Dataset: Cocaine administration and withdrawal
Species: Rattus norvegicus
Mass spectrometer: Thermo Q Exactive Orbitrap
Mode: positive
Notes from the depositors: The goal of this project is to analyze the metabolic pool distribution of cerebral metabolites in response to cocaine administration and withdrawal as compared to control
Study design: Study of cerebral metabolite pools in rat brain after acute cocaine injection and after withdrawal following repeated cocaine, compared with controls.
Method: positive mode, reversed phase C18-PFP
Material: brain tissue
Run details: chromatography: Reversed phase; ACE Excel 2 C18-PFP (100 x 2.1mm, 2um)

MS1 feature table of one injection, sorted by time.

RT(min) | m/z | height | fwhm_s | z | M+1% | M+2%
3.07 | 603.1 | 4.6e4 | 3 | - | - | -
3.07 | 973.2 | 4.1e4 | 3 | - | - | -
3.07 | 790.9 | 3.9e4 | 4 | - | - | -
3.07 | 972.2 | 3.6e4 | 3 | - | - | -
3.07 | 837.1 | 3.2e4 | 8 | - | - | -
3.07 | 274.1 | 2.7e4 | 2 | - | - | -
3.08 | 854.8 | 1.3e5 | 2 | - | - | -
3.08 | 780.3 | 5.5e4 | 5 | - | - | -
3.08 | 550.4 | 5.4e4 | 3 | 1 | 45 | -
3.08 | 811.5 | 5.0e4 | 3 | - | - | -
3.08 | 322.2 | 4.9e4 | 3 | - | - | -
3.08 | 802.9 | 4.8e4 | 11 | - | - | -
3.08 | 906.8 | 3.7e4 | 4 | - | - | -
3.08 | 875.5 | 2.8e4 | 6 | - | - | -
3.08 | 770.1 | 8.4e4 | 3 | - | - | -
3.08 | 724.7 | 6.8e4 | 4 | - | - | -
3.08 | 592.4 | 4.0e4 | 2 | - | - | -
3.08 | 789.2 | 3.7e4 | 5 | - | - | -
3.08 | 547.4 | 2.9e4 | 4 | - | - | -
3.08 | 983.3 | 2.8e4 | 3 | - | - | -
3.09 | 719.8 | 1.3e5 | 4 | - | - | -
3.09 | 931.5 | 6.4e4 | 5 | - | - | -
3.09 | 777.8 | 6.3e4 | 4 | - | - | -
3.09 | 575.5 | 4.9e4 | 4 | - | - | -
3.09 | 733.6 | 3.8e4 | 2 | - | - | -
3.09 | 738.4 | 3.5e4 | 6 | - | - | -
3.09 | 965.5 | 3.0e4 | 2 | - | - | -
3.09 | 330.0 | 2.8e4 | 4 | - | - | -
3.10 | 591.7 | 1.2e5 | 5 | - | - | -
3.10 | 332.3 | 5.1e4 | 2 | - | - | -
3.10 | 795.9 | 4.8e4 | 5 | - | - | -
3.10 | 467.3 | 3.5e4 | 2 | - | - | -
3.10 | 617.6 | 3.2e4 | 5 | - | - | -
3.10 | 483.4 | 3.0e4 | 2 | - | - | -
3.10 | 981.0 | 1.0e5 | 3 | - | - | -
3.10 | 481.4 | 6.7e4 | 2 | - | - | -
3.10 | 750.2 | 6.3e4 | 3 | - | - | -
3.10 | 752.8 | 4.9e4 | 2 | - | - | -
3.10 | 788.3 | 4.9e4 | 2 | - | - | -
3.10 | 459.3 | 4.6e4 | 2 | - | - | -
3.10 | 578.7 | 4.4e4 | 3 | - | - | -
3.10 | 752.1 | 3.5e4 | 3 | - | - | -
3.10 | 687.3 | 2.9e4 | 3 | - | - | -
3.11 | 766.7 | 7.6e4 | 5 | - | - | -
3.11 | 622.2 | 4.9e4 | 3 | - | - | -
3.11 | 674.8 | 4.5e4 | 3 | 1 | 56 | -
3.11 | 867.0 | 3.1e4 | 6 | - | - | -
3.11 | 793.4 | 3.0e4 | 4 | - | - | -
3.11 | 660.7 | 2.9e4 | 2 | - | - | -
3.11 | 646.0 | 2.9e4 | 4 | - | - | -
3.12 | 774.4 | 1.1e5 | 3 | 1 | 73 | -
3.12 | 822.6 | 5.8e4 | 4 | - | - | -
3.12 | 809.0 | 4.2e4 | 2 | - | - | -
3.12 | 853.3 | 4.0e4 | 4 | - | - | -
3.12 | 611.4 | 3.9e4 | 4 | - | - | -
3.12 | 755.0 | 3.7e4 | 2 | - | - | -
3.12 | 819.5 | 3.6e4 | 4 | - | - | -
3.12 | 825.9 | 3.6e4 | 4 | - | - | -
3.12 | 897.9 | 3.5e4 | 5 | - | - | -
3.12 | 807.2 | 3.5e4 | 5 | - | - | -
3.12 | 619.4 | 3.5e4 | 3 | - | - | -
3.12 | 790.0 | 3.4e4 | 2 | - | - | -
3.12 | 860.0 | 3.2e4 | 8 | - | - | -
3.13 | 763.1 | 1.1e5 | 3 | 1 | 78 | -
3.13 | 608.8 | 1.1e5 | 2 | - | - | -
3.13 | 776.4 | 7.5e4 | 4 | 1 | 79 | -
3.13 | 620.2 | 6.3e4 | 2 | 1 | 60 | -
3.13 | 957.7 | 5.5e4 | 4 | - | - | -
3.13 | 817.3 | 4.4e4 | 5 | - | - | -
3.13 | 611.0 | 4.4e4 | 4 | - | - | -
3.13 | 702.7 | 4.2e4 | 5 | - | - | -
3.13 | 655.0 | 3.6e4 | 7 | - | - | -
3.13 | 749.2 | 3.6e4 | 7 | - | - | -
3.13 | 972.6 | 3.6e4 | 2 | - | - | -
3.13 | 615.2 | 3.4e4 | 4 | - | - | -
3.13 | 782.6 | 3.3e4 | 5 | - | - | -
3.13 | 856.9 | 3.3e4 | 9 | - | - | -
3.13 | 998.1 | 2.8e4 | 2 | - | - | -
3.13 | 745.9 | 2.8e4 | 3 | - | - | -
3.13 | 639.3 | 6.2e4 | 3 | - | - | -
3.13 | 828.4 | 5.7e4 | 5 | - | - | -
3.13 | 613.9 | 3.8e4 | 6 | - | - | -
3.13 | 834.3 | 3.7e4 | 4 | - | - | -
3.13 | 711.6 | 3.4e4 | 9 | - | - | -
3.13 | 808.2 | 3.3e4 | 6 | - | - | -
3.13 | 637.3 | 3.1e4 | 3 | - | - | -
3.14 | 378.1 | 1.2e5 | 2 | 1 | 16 | -
3.14 | 812.8 | 1.0e5 | 2 | - | - | -
3.14 | 828.8 | 9.9e4 | 3 | 1 | 58 | -
3.14 | 638.7 | 8.6e4 | 4 | - | - | -
3.14 | 734.1 | 5.7e4 | 2 | - | - | -
3.14 | 772.9 | 5.1e4 | 2 | - | - | -
3.14 | 659.1 | 4.9e4 | 2 | - | - | -
3.14 | 796.8 | 4.6e4 | 6 | 1 | 53 | -
3.14 | 857.5 | 4.2e4 | 7 | - | - | -
3.14 | 836.7 | 4.1e4 | 9 | - | - | -
3.14 | 832.0 | 3.8e4 | 6 | 1 | 72 | -
3.14 | 835.2 | 3.5e4 | 3 | - | - | -
3.14 | 816.4 | 3.3e4 | 3 | - | - | -
3.14 | 283.2 | 3.2e4 | 3 | - | - | -
3.14 | 947.1 | 3.2e4 | 5 | 1 | 84 | -
3.14 | 882.1 | 3.2e4 | 3 | - | - | -
3.14 | 968.3 | 3.0e4 | 2 | 1 | 83 | -
3.14 | 689.0 | 2.8e4 | 7 | - | - | -
3.15 | 283.9 | 8.0e4 | 2 | 1 | 27 | 19
3.15 | 814.6 | 7.3e4 | 2 | 1 | 38 | -
3.15 | 785.5 | 6.1e4 | 2 | - | - | -
3.15 | 882.7 | 4.7e4 | 5 | 1 | 65 | -
3.15 | 905.7 | 4.7e4 | 2 | - | - | -
3.15 | 830.7 | 4.3e4 | 4 | - | - | -
3.15 | 921.5 | 4.2e4 | 3 | - | - | -
3.15 | 680.4 | 4.1e4 | 6 | 1 | 54 | -
3.15 | 799.5 | 3.9e4 | 2 | - | - | -
3.15 | 908.0 | 3.5e4 | 5 | - | - | -
3.15 | 881.0 | 3.2e4 | 5 | - | - | -
3.15 | 685.7 | 3.0e4 | 5 | - | - | -
3.15 | 556.2 | 2.8e4 | 3 | 1 | 50 | -
3.15 | 993.3 | 1.0e5 | 2 | - | - | -
3.15 | 921.0 | 9.4e4 | 2 | - | - | -
3.15 | 805.5 | 9.2e4 | 3 | 1 | 45 | -
3.15 | 649.7 | 9.2e4 | 2 | - | - | -
3.15 | 810.4 | 8.2e4 | 5 | - | - | -
3.15 | 769.2 | 8.1e4 | 5 | - | - | -
3.15 | 156.1 | 7.3e4 | 3 | - | - | -
3.15 | 774.0 | 6.7e4 | 4 | - | - | -
3.15 | 155.2 | 6.1e4 | 5 | - | - | -
3.15 | 608.1 | 5.5e4 | 2 | - | - | -
3.15 | 768.0 | 5.3e4 | 4 | - | - | -
3.15 | 906.5 | 5.1e4 | 3 | - | - | -
3.15 | 273.2 | 5.1e4 | 2 | - | - | -
3.15 | 907.5 | 5.1e4 | 7 | - | - | -
3.15 | 819.0 | 4.6e4 | 4 | - | - | -
3.15 | 821.2 | 4.5e4 | 8 | - | - | -
3.15 | 861.1 | 4.5e4 | 4 | - | - | -
3.15 | 783.9 | 4.1e4 | 9 | 1 | 61 | -
3.15 | 718.1 | 4.0e4 | 5 | - | - | -
3.15 | 348.2 | 4.0e4 | 2 | - | - | -
3.15 | 868.2 | 3.9e4 | 6 | 1 | 74 | -
3.15 | 970.0 | 3.9e4 | 3 | - | - | -
3.15 | 863.5 | 3.7e4 | 2 | 1 | 74 | -
3.15 | 881.6 | 3.6e4 | 2 | - | - | -
3.15 | 937.3 | 3.4e4 | 4 | - | - | -
3.15 | 868.7 | 3.3e4 | 5 | 1 | 60 | -
3.15 | 301.5 | 3.1e4 | 4 | - | - | -
3.15 | 953.8 | 2.9e4 | 1 | - | - | -
3.15 | 696.4 | 2.8e4 | 4 | - | - | -
3.16 | 454.9 | 1.2e5 | 2 | 1 | 18 | -
3.16 | 138.3 | 9.7e4 | 2 | - | - | -
3.16 | 780.0 | 6.9e4 | 2 | 1 | 60 | -
3.16 | 771.7 | 6.2e4 | 5 | - | - | -
3.16 | 894.3 | 5.8e4 | 6 | - | - | -
3.16 | 762.3 | 4.8e4 | 2 | - | - | -
3.16 | 925.7 | 4.6e4 | 4 | - | - | -
3.16 | 816.9 | 4.6e4 | 3 | - | - | -
3.16 | 748.1 | 4.4e4 | 1 | - | - | -
3.16 | 658.1 | 4.2e4 | 4 | - | - | -
3.16 | 835.7 | 3.7e4 | 4 | - | - | -
3.16 | 629.0 | 3.4e4 | 2 | - | - | -
3.16 | 963.3 | 3.1e4 | 3 | 1 | 50 | -
3.16 | 990.8 | 3.0e4 | 3 | - | - | -
3.16 | 641.1 | 2.7e4 | 6 | - | - | -
3.17 | 715.9 | 1.2e5 | 4 | - | - | -
3.17 | 694.8 | 1.1e5 | 4 | 1 | 33 | 10
3.17 | 707.8 | 5.3e4 | 4 | - | - | -
3.17 | 818.2 | 5.0e4 | 7 | - | - | -
3.17 | 502.1 | 4.3e4 | 3 | 1 | 48 | -
3.17 | 843.5 | 3.9e4 | 5 | - | - | -
3.17 | 809.4 | 3.8e4 | 7 | - | - | -
3.17 | 565.3 | 3.6e4 | 6 | - | - | -
3.17 | 779.0 | 3.4e4 | 4 | - | - | -
3.17 | 695.4 | 3.4e4 | 6 | - | - | -
3.17 | 710.3 | 3.3e4 | 3 | - | - | -
3.17 | 786.7 | 3.2e4 | 2 | - | - | -
3.17 | 776.8 | 3.2e4 | 5 | - | - | -
3.17 | 821.8 | 3.1e4 | 5 | - | - | -
3.17 | 896.9 | 3.0e4 | 3 | - | - | -
3.17 | 687.0 | 2.8e4 | 3 | - | - | -
3.17 | 347.3 | 2.8e4 | 3 | - | - | -
3.17 | 926.1 | 5.6e4 | 2 | - | - | -
3.17 | 293.2 | 5.5e4 | 2 | - | - | -
3.17 | 765.3 | 5.5e4 | 9 | - | - | -
3.17 | 908.5 | 5.3e4 | 4 | 1 | 49 | -
3.17 | 645.1 | 4.8e4 | 4 | - | - | -
3.17 | 506.4 | 4.2e4 | 2 | - | - | -
3.17 | 931.8 | 3.7e4 | 5 | - | - | -
3.17 | 648.4 | 3.6e4 | 4 | - | - | -
3.17 | 82.9 | 3.4e4 | 5 | - | - | -
3.17 | 304.2 | 3.4e4 | 3 | - | - | -
3.17 | 788.1 | 3.3e4 | 3 | - | - | -
3.17 | 830.2 | 3.2e4 | 2 | - | - | -
3.17 | 158.3 | 2.8e4 | 2 | - | - | -
3.18 | 188.1 | 4.4e4 | 4 | - | - | -
3.18 | 172.2 | 4.4e4 | 24 | - | - | -
3.18 | 614.8 | 3.9e4 | 7 | - | - | -
3.18 | 967.2 | 2.9e4 | 8 | - | - | -
3.19 | 594.3 | 4.5e4 | 3 | - | - | -
3.19 | 540.4 | 4.5e4 | 2 | - | - | -
3.19 | 724.1 | 3.4e4 | 2 | - | - | -
3.19 | 959.3 | 8.2e4 | 4 | - | - | -
3.19 | 736.5 | 5.0e4 | 3 | - | - | -
3.19 | 751.4 | 3.9e4 | 5 | - | - | -
3.19 | 681.1 | 3.0e4 | 3 | - | - | -
3.20 | 839.1 | 5.7e4 | 3 | 1 | 53 | -
3.20 | 584.9 | 4.3e4 | 3 | - | - | -
3.20 | 228.1 | 4.0e4 | 5 | - | - | -
3.20 | 661.4 | 3.2e4 | 3 | - | - | -
3.20 | 850.8 | 3.1e4 | 3 | - | - | -
3.20 | 319.2 | 3.0e4 | 3 | - | - | -
3.21 | 839.4 | 7.7e4 | 2 | 1 | 39 | -
3.21 | 359.2 | 4.7e4 | 2 | - | - | -
3.21 | 826.8 | 4.0e4 | 2 | - | - | -
3.21 | 725.6 | 3.0e4 | 5 | - | - | -
3.21 | 583.3 | 1.1e5 | 3 | 1 | 29 | -
3.21 | 603.0 | 4.4e4 | 2 | - | - | -
3.21 | 503.3 | 3.6e4 | 2 | - | - | -
3.21 | 778.4 | 3.2e4 | 4 | - | - | -
3.21 | 525.5 | 3.1e4 | 2 | - | - | -
3.21 | 688.4 | 2.8e4 | 3 | - | - | -
3.21 | 592.0 | 2.8e4 | 4 | - | - | -
3.21 | 92.5 | 2.7e4 | 10 | - | - | -
3.22 | 792.1 | 1.1e5 | 3 | - | - | -
3.22 | 754.5 | 4.4e4 | 4 | - | - | -
3.22 | 961.6 | 4.3e4 | 3 | - | - | -
3.22 | 708.3 | 3.7e4 | 4 | - | - | -
3.22 | 176.1 | 2.9e4 | 8 | - | - | -
3.23 | 732.3 | 7.5e4 | 3 | 1 | 58 | -
3.23 | 726.4 | 5.2e4 | 5 | - | - | -
3.23 | 588.0 | 5.0e4 | 2 | - | - | -
3.23 | 815.1 | 3.9e4 | 2 | - | - | -
3.23 | 817.2 | 3.8e4 | 3 | - | - | -
3.23 | 723.8 | 3.4e4 | 3 | - | - | -
3.23 | 712.6 | 3.3e4 | 5 | - | - | -
3.23 | 828.0 | 2.7e4 | 3 | - | - | -
3.23 | 785.4 | 8.3e4 | 2 | 1 | 58 | 22
3.23 | 901.2 | 6.4e4 | 3 | - | - | -
3.23 | 361.2 | 4.7e4 | 2 | - | - | -
3.23 | 697.7 | 3.6e4 | 3 | - | - | -
3.23 | 904.4 | 3.1e4 | 8 | - | - | -
3.23 | 730.5 | 3.0e4 | 5 | - | - | -
3.24 | 698.1 | 5.5e4 | 3 | 1 | 37 | -
3.24 | 232.2 | 5.3e4 | 3 | - | - | -
3.24 | 914.8 | 4.5e4 | 2 | - | - | -
3.24 | 362.2 | 4.4e4 | 2 | - | - | -
3.24 | 174.2 | 4.1e4 | 6 | - | - | -
3.24 | 612.4 | 3.3e4 | 2 | - | - | -
3.24 | 370.4 | 3.3e4 | 2 | - | - | -
3.24 | 938.7 | 3.1e4 | 2 | - | - | -
3.24 | 870.0 | 3.0e4 | 2 | - | - | -
3.25 | 706.0 | 1.3e5 | 2 | - | - | -
3.25 | 940.8 | 8.5e4 | 2 | 1 | 38 | -
3.25 | 809.0 | 5.9e4 | 4 | - | - | -
3.25 | 730.0 | 5.4e4 | 4 | - | - | -
3.25 | 604.3 | 4.0e4 | 2 | - | - | -
3.25 | 776.2 | 3.9e4 | 3 | - | - | -
3.25 | 313.2 | 3.8e4 | 2 | - | - | -
3.25 | 709.6 | 3.2e4 | 3 | 1 | 72 | -
3.25 | 672.7 | 3.1e4 | 6 | - | - | -
3.25 | 923.4 | 3.0e4 | 2 | - | - | -
3.25 | 727.4 | 2.9e4 | 2 | - | - | -
3.25 | 721.3 | 1.0e5 | 4 | - | - | -
3.25 | 911.9 | 6.3e4 | 3 | - | - | -
3.25 | 729.1 | 6.3e4 | 3 | - | - | -
3.25 | 496.2 | 6.1e4 | 2 | 1 | 32 | -
3.25 | 672.0 | 4.4e4 | 3 | - | - | -
3.25 | 710.2 | 3.8e4 | 3 | - | - | -
3.25 | 678.5 | 3.5e4 | 4 | 1 | 47 | -
3.26 | 892.7 | 1.2e5 | 2 | - | - | -
3.26 | 495.2 | 6.2e4 | 2 | - | - | -
3.26 | 899.9 | 4.0e4 | 2 | - | - | -
3.26 | 906.9 | 3.1e4 | 4 | - | - | -
3.26 | 865.4 | 3.1e4 | 3 | - | - | -
3.27 | 714.5 | 6.6e4 | 3 | - | - | -
3.27 | 664.1 | 3.8e4 | 3 | 1 | 69 | -
3.27 | 750.0 | 3.0e4 | 4 | - | - | -
3.27 | 806.6 | 2.9e4 | 7 | - | - | -
3.28 | 315.2 | 7.6e4 | 2 | - | - | -
3.28 | 316.2 | 3.9e4 | 2 | - | - | -
3.28 | 751.0 | 3.2e4 | 6 | - | - | -
3.28 | 550.3 | 3.1e4 | 2 | 1 | 47 | -
3.28 | 860.5 | 1.1e5 | 3 | 1 | 24 | -
3.28 | 688.9 | 7.8e4 | 2 | - | - | -
3.28 | 667.0 | 7.1e4 | 2 | 1 | 44 | -
3.28 | 95.2 | 5.7e4 | 4 | - | - | -
3.28 | 903.1 | 5.3e4 | 7 | - | - | -
3.28 | 622.9 | 4.3e4 | 3 | 1 | 43 | -
3.28 | 328.3 | 2.9e4 | 2 | - | - | -
3.29 | 195.1 | 8.0e4 | 17 | - | - | -
3.29 | 638.4 | 5.7e4 | 3 | - | - | -
3.29 | 723.2 | 4.8e4 | 3 | - | - | -
3.29 | 748.3 | 3.7e4 | 2 | - | - | -
3.29 | 754.1 | 3.7e4 | 5 | - | - | -
3.30 | 194.1 | 8.5e4 | 3 | - | - | -
3.30 | 177.1 | 5.4e4 | 3 | - | - | -
3.30 | 732.8 | 4.8e4 | 5 | - | - | -
3.30 | 295.2 | 2.9e4 | 3 | - | - | -
3.31 | 901.4 | 1.0e5 | 2 | - | - | -
3.31 | 731.2 | 9.3e4 | 3 | - | - | -
3.31 | 733.2 | 5.2e4 | 3 | - | - | -
3.31 | 866.1 | 4.7e4 | 4 | 1 | 45 | -
3.31 | 759.2 | 4.5e4 | 5 | - | - | -
3.31 | 983.1 | 3.0e4 | 2 | - | - | -
3.31 | 716.1 | 2.9e4 | 2 | - | - | -
3.31 | 253.2 | 2.8e4 | 3 | - | - | -
3.31 | 797.6 | 7.4e4 | 2 | - | - | -
3.31 | 900.9 | 6.8e4 | 3 | - | - | -
3.31 | 547.3 | 3.5e4 | 2 | - | - | -
3.32 | 213.0 | 6.4e4 | 5 | - | - | -
3.32 | 743.6 | 5.9e4 | 4 | - | - | -
3.32 | 794.0 | 5.3e4 | 5 | - | - | -
3.32 | 649.3 | 4.1e4 | 4 | - | - | -
3.32 | 803.8 | 4.1e4 | 3 | - | - | -
3.32 | 247.3 | 3.9e4 | 3 | - | - | -
3.32 | 811.1 | 3.5e4 | 6 | - | - | -
3.33 | 917.9 | 5.2e4 | 4 | - | - | -
3.33 | 811.5 | 4.0e4 | 4 | - | - | -
3.33 | 819.4 | 2.9e4 | 5 | - | - | -
3.33 | 462.3 | 6.6e4 | 2 | - | - | -
3.33 | 463.4 | 5.1e4 | 2 | - | - | -
3.33 | 918.4 | 4.6e4 | 4 | - | - | -
3.33 | 940.0 | 3.4e4 | 2 | - | - | -
3.33 | 832.2 | 3.1e4 | 4 | - | - | -
3.33 | 540.8 | 2.8e4 | 4 | - | - | -
3.34 | 769.0 | 6.7e4 | 3 | 1 | 65 | -
3.34 | 913.9 | 5.1e4 | 2 | - | - | -
3.34 | 969.6 | 3.7e4 | 4 | 1 | 51 | -
3.35 | 814.1 | 7.2e4 | 3 | - | - | -
3.35 | 727.3 | 3.2e4 | 6 | - | - | -
3.35 | 934.7 | 3.1e4 | 3 | 1 | 43 | -
3.35 | 950.3 | 2.9e4 | 5 | 1 | 48 | -
3.35 | 635.3 | 2.8e4 | 2 | - | - | -
3.35 | 782.3 | 1.0e5 | 2 | 1 | 27 | -
3.35 | 800.0 | 4.5e4 | 4 | - | - | -
3.35 | 813.8 | 4.1e4 | 5 | - | - | -
3.35 | 807.7 | 3.4e4 | 3 | 1 | 77 | -
3.35 | 646.3 | 2.8e4 | 3 | - | - | -
3.36 | 173.0 | 7.5e4 | 18 | - | - | -
3.36 | 924.3 | 6.1e4 | 3 | 1 | 87 | 28
3.36 | 301.0 | 5.7e4 | 2 | - | - | -
3.36 | 846.3 | 4.6e4 | 3 | 1 | 58 | -
3.36 | 818.2 | 4.0e4 | 3 | 1 | 74 | -
3.36 | 813.3 | 3.5e4 | 3 | - | - | -
3.36 | 707.1 | 2.9e4 | 4 | - | - | -
3.36 | 800.6 | 2.9e4 | 5 | - | - | -
3.37 | 924.7 | 1.2e5 | 3 | - | - | -
3.37 | 789.2 | 8.3e4 | 3 | - | - | -
3.37 | 702.7 | 7.8e4 | 2 | - | - | -
3.37 | 350.3 | 4.9e4 | 3 | - | - | -
3.37 | 902.5 | 4.2e4 | 3 | - | - | -
3.37 | 105.1 | 4.1e4 | 73 | - | - | -
3.37 | 895.0 | 4.0e4 | 2 | - | - | -
3.37 | 752.7 | 3.7e4 | 3 | - | - | -
3.37 | 682.3 | 3.1e4 | 4 | - | - | -
3.37 | 825.6 | 2.9e4 | 5 | - | - | -
3.38 | 197.0 | 1.1e5 | 5 | - | - | -
3.38 | 707.5 | 4.9e4 | 3 | - | - | -
3.38 | 280.2 | 4.3e4 | 3 | - | - | -
3.38 | 793.5 | 3.1e4 | 3 | - | - | -
3.38 | 594.3 | 2.9e4 | 3 | - | - | -
3.38 | 214.0 | 9.3e4 | 4 | - | - | -
3.38 | 802.5 | 6.9e4 | 3 | - | - | -
3.38 | 803.6 | 6.5e4 | 3 | 1 | 40 | -
3.38 | 788.7 | 6.4e4 | 2 | - | - | -
3.38 | 839.0 | 5.3e4 | 3 | - | - | -
3.38 | 859.8 | 5.1e4 | 3 | - | - | -
3.38 | 841.0 | 3.7e4 | 3 | 1 | 69 | -
3.38 | 878.5 | 3.4e4 | 3 | - | - | -
3.38 | 718.3 | 3.4e4 | 1 | - | - | -
3.38 | 801.9 | 3.2e4 | 3 | - | - | -
3.38 | 768.0 | 2.8e4 | 2 | - | - | -
3.39 | 645.3 | 6.1e4 | 3 | - | - | -
3.39 | 896.0 | 5.7e4 | 3 | - | - | -
3.39 | 948.3 | 4.7e4 | 2 | 1 | 67 | -
3.39 | 175.0 | 4.6e4 | 19 | - | - | -
3.39 | 721.4 | 2.9e4 | 11 | - | - | -
3.39 | 265.2 | 2.7e4 | 3 | - | - | -
3.40 | 756.7 | 1.1e5 | 2 | - | - | -
3.40 | 837.5 | 8.4e4 | 2 | - | - | -
3.40 | 803.1 | 4.7e4 | 4 | - | - | -
3.40 | 209.0 | 3.8e4 | 27 | - | - | -
3.40 | 790.5 | 3.7e4 | 3 | - | - | -
3.40 | 656.1 | 3.2e4 | 3 | - | - | -
3.40 | 95.4 | 1.2e5 | 8 | - | - | -
3.40 | 316.0 | 4.4e4 | 3 | - | - | -
3.40 | 777.8 | 4.1e4 | 3 | - | - | -
3.40 | 613.5 | 3.7e4 | 2 | 1 | 38 | -
3.40 | 996.8 | 3.5e4 | 6 | - | - | -
3.41 | 791.2 | 5.0e4 | 3 | - | - | -
3.41 | 757.4 | 4.8e4 | 3 | - | - | -
3.41 | 780.9 | 2.8e4 | 3 | - | - | -
3.42 | 759.7 | 5.5e4 | 3 | - | - | -
3.42 | 927.2 | 3.4e4 | 2 | - | - | -
3.42 | 665.0 | 3.2e4 | 2 | - | - | -
3.42 | 854.3 | 3.0e4 | 3 | - | - | -
3.42 | 829.2 | 2.9e4 | 2 | - | - | -
3.42 | 591.9 | 2.8e4 | 3 | - | - | -
3.42 | 566.2 | 2.8e4 | 2 | - | - | -
3.42 | 677.8 | 2.8e4 | 4 | - | - | -
3.42 | 184.2 | 1.2e5 | 2 | - | - | -
3.42 | 292.2 | 5.1e4 | 2 | - | - | -
3.42 | 847.2 | 4.5e4 | 4 | - | - | -
